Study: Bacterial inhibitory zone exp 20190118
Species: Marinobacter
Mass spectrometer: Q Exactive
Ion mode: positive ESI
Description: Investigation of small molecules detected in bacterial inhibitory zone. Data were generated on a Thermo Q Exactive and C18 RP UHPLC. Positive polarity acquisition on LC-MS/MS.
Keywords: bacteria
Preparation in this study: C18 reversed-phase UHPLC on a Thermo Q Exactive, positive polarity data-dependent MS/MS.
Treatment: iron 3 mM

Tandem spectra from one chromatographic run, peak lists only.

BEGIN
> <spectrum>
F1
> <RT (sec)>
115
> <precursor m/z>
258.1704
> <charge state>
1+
#Peak m/z;Int. (%)
97.0649;3
111.0441;14
113.0598;8
125.0597;4
149.0965;4
163.0753;3
177.0912;10
181.0860;98
195.1016;12
205.0862;7
223.0967;67
241.1073;100
END

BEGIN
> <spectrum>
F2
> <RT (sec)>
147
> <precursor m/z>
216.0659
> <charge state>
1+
#Peak m/z;Int. (%)
92.9005;3
133.9270;12
151.9376;31
166.0501;100
216.0658;25
END

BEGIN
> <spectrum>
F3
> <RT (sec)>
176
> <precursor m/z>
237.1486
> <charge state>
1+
#Peak m/z;Int. (%)
79.0545;34
81.0702;37
91.0542;28
93.0699;26
95.0856;21
97.0648;78
105.0335;79
105.0697;25
107.0853;40
109.0647;22
109.1009;29
117.0699;27
121.1014;24
123.0805;62
125.0710;53
125.0957;16
129.0698;15
131.0857;29
133.1014;15
135.0261;51
137.0961;52
145.1009;18
155.0858;17
157.1015;24
159.1171;82
161.0960;18
173.1326;24
177.1272;23
179.0681;35
179.1066;100
183.1171;23
192.1385;15
201.1272;33
219.0839;18
219.1376;51
237.1467;90
END

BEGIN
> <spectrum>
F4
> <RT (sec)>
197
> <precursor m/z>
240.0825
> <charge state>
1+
#Peak m/z;Int. (%)
106.0322;100
135.0441;37
187.1115;4
205.1225;8
222.1848;6
223.0538;69
223.1334;4
END

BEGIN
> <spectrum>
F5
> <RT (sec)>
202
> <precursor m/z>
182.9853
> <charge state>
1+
#Peak m/z;Int. (%)
90.9477;7
95.0856;5
113.9638;100
123.0805;18
131.9743;42
137.0961;3
141.9587;19
159.9693;25
END

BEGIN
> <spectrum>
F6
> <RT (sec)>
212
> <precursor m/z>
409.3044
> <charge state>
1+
#Peak m/z;Int. (%)
84.0810;7
95.8787;3
97.0650;3
100.0762;3
123.1167;8
138.1278;8
156.1384;11
237.1101;5
254.1739;8
299.8868;3
320.2214;6
351.1761;6
409.3063;100
END

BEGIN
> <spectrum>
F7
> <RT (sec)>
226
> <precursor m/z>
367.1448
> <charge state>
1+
#Peak m/z;Int. (%)
123.0420;3
135.0441;18
137.0577;6
151.0326;43
233.1109;100
237.1093;6
367.1467;56
END

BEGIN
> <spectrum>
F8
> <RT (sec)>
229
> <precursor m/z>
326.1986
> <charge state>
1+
#Peak m/z;Int. (%)
100.1120;3
107.0492;25
121.0648;15
133.0647;13
145.0646;4
145.1013;4
147.0806;13
149.0600;8
163.1121;7
173.0963;38
187.1119;7
191.1068;100
205.1225;22
END

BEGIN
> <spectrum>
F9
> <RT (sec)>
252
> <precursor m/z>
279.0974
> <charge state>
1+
#Peak m/z;Int. (%)
107.0491;8
123.0804;9
128.1072;7
131.0492;10
140.1068;5
147.0435;3
149.0238;5
205.1007;4
215.0858;13
217.1012;7
219.0568;24
219.0806;6
221.1142;4
233.0961;16
234.1487;12
238.1203;97
243.0813;5
261.0914;23
261.1259;3
279.0934;100
END

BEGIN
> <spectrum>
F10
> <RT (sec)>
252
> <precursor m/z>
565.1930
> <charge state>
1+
#Peak m/z;Int. (%)
83.0857;37
112.8950;1
134.0601;13
172.0751;3
194.0136;5
196.0295;2
203.9152;3
214.0395;2
215.1309;10
216.1385;32
232.0045;3
250.0155;2
258.9681;2
267.0331;2
268.0275;12
276.0929;4
285.9930;15
296.1199;2
359.0138;11
368.0717;10
416.4419;1
530.2238;1
565.1924;100
END

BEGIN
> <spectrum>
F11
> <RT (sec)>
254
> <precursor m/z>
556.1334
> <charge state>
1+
#Peak m/z;Int. (%)
97.0648;8
133.0515;6
134.0604;41
159.8135;5
172.0753;14
215.1306;51
232.0050;10
258.9694;8
267.0333;15
273.1425;5
276.2411;5
320.8170;6
359.0140;60
423.0410;6
428.2640;5
468.8591;5
556.1333;100
END

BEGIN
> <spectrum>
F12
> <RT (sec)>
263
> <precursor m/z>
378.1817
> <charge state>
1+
#Peak m/z;Int. (%)
117.0699;45
130.0652;4
163.1482;3
243.1047;4
244.1124;63
360.1750;100
378.1868;8
END

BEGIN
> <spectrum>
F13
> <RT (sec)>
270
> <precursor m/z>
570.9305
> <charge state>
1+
#Peak m/z;Int. (%)
88.0217;100
316.9300;96
334.9404;13
357.9566;4
END

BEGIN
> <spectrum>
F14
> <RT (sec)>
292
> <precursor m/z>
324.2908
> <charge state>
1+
#Peak m/z;Int. (%)
79.0544;3
81.0701;12
83.0857;4
85.0650;6
85.1013;4
89.0600;5
93.0697;6
95.0856;16
97.0649;3
99.0803;4
100.1122;3
105.0698;3
107.0858;4
109.1014;8
113.0965;5
114.0914;3
119.0856;3
121.1013;8
123.0804;3
123.1167;4
128.1072;4
131.0853;4
133.1013;4
135.1171;6
145.1011;3
147.1163;2
149.1323;3
159.1167;2
212.2010;3
226.2169;2
233.2268;3
243.2108;3
261.2213;4
279.2318;10
306.2793;6
324.2939;100
END

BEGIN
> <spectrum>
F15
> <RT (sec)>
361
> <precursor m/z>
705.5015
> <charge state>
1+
#Peak m/z;Int. (%)
85.1013;19
91.0582;6
117.0699;3
123.0417;5
251.0478;4
327.0783;100
356.0710;3
453.2196;47
579.3603;67
705.5013;93
END

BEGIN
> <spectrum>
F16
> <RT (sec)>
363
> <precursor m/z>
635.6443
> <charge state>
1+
#Peak m/z;Int. (%)
256.2637;23
298.3107;100
338.3420;51
END

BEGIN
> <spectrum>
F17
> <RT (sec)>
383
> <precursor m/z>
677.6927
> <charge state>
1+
#Peak m/z;Int. (%)
284.2950;47
312.3262;20
366.3733;100
END

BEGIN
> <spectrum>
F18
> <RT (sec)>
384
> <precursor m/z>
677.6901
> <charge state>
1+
#Peak m/z;Int. (%)
284.2951;49
312.3263;24
366.3735;100
END

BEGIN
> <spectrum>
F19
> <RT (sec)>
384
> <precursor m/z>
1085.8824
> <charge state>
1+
#Peak m/z;Int. (%)
284.2951;55
285.2984;19
327.0785;5
366.3734;100
367.3767;50
719.5179;3
720.5189;10
END

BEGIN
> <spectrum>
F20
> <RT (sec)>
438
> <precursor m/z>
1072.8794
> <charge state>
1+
#Peak m/z;Int. (%)
85.1014;10
327.0785;52
368.3895;35
453.2189;34
579.3596;40
705.5013;100
END

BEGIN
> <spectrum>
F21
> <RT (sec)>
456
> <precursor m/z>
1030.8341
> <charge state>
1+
#Peak m/z;Int. (%)
327.0790;11
368.3877;7
383.1412;26
439.2036;55
495.2663;100
551.3293;54
607.3909;54
663.4543;30
END

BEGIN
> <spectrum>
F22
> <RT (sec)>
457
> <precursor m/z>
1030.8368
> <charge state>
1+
#Peak m/z;Int. (%)
327.0789;13
368.3893;8
383.1411;29
439.2037;58
495.2661;100
551.3292;59
607.3916;58
663.4544;40
END

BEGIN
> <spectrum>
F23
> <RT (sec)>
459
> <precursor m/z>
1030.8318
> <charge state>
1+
#Peak m/z;Int. (%)
91.8675;4
123.0416;3
327.0811;11
367.1723;6
368.3879;9
383.1407;27
439.2037;59
495.2660;100
551.3287;43
607.3922;54
663.4534;31
END

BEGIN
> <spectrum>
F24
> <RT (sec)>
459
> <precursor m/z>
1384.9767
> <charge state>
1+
#Peak m/z;Int. (%)
85.1014;7
91.8671;4
327.0784;34
383.1407;19
439.2041;46
453.2180;20
495.2661;100
551.3291;51
579.3615;24
607.3914;58
663.4545;69
705.5013;98
END

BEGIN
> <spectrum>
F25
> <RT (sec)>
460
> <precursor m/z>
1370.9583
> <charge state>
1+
#Peak m/z;Int. (%)
327.0789;4
383.1411;16
439.2035;46
495.2662;100
551.3289;50
607.3916;50
663.4542;73
708.5123;7
END

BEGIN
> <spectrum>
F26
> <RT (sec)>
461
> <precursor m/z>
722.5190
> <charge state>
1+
#Peak m/z;Int. (%)
85.1014;16
91.8691;3
309.2791;46
327.0784;56
453.2195;36
579.3600;43
705.5012;100
END

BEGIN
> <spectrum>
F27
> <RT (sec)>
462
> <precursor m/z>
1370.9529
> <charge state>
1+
#Peak m/z;Int. (%)
91.8668;4
327.0772;4
383.1428;14
439.2033;41
440.2069;20
495.2663;100
496.2697;43
551.3278;60
552.3311;36
607.3912;49
608.3949;43
663.4536;82
664.4583;76
708.5059;7
709.5141;7
END

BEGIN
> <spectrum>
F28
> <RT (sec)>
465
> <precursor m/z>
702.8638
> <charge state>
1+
#Peak m/z;Int. (%)
90.9767;37
158.9642;48
226.9517;100
294.9391;5
362.9269;21
430.9133;5
END

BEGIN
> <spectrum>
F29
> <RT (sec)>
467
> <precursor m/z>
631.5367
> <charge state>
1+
#Peak m/z;Int. (%)
82.8795;1
90.9766;2
100.0757;1
110.9645;1
209.1508;2
219.8504;1
235.1660;2
291.9088;1
313.7330;1
319.1349;1
321.2772;1
364.2826;10
390.2983;5
430.3249;1
476.4082;6
502.4212;2
519.4133;11
631.5384;100
END
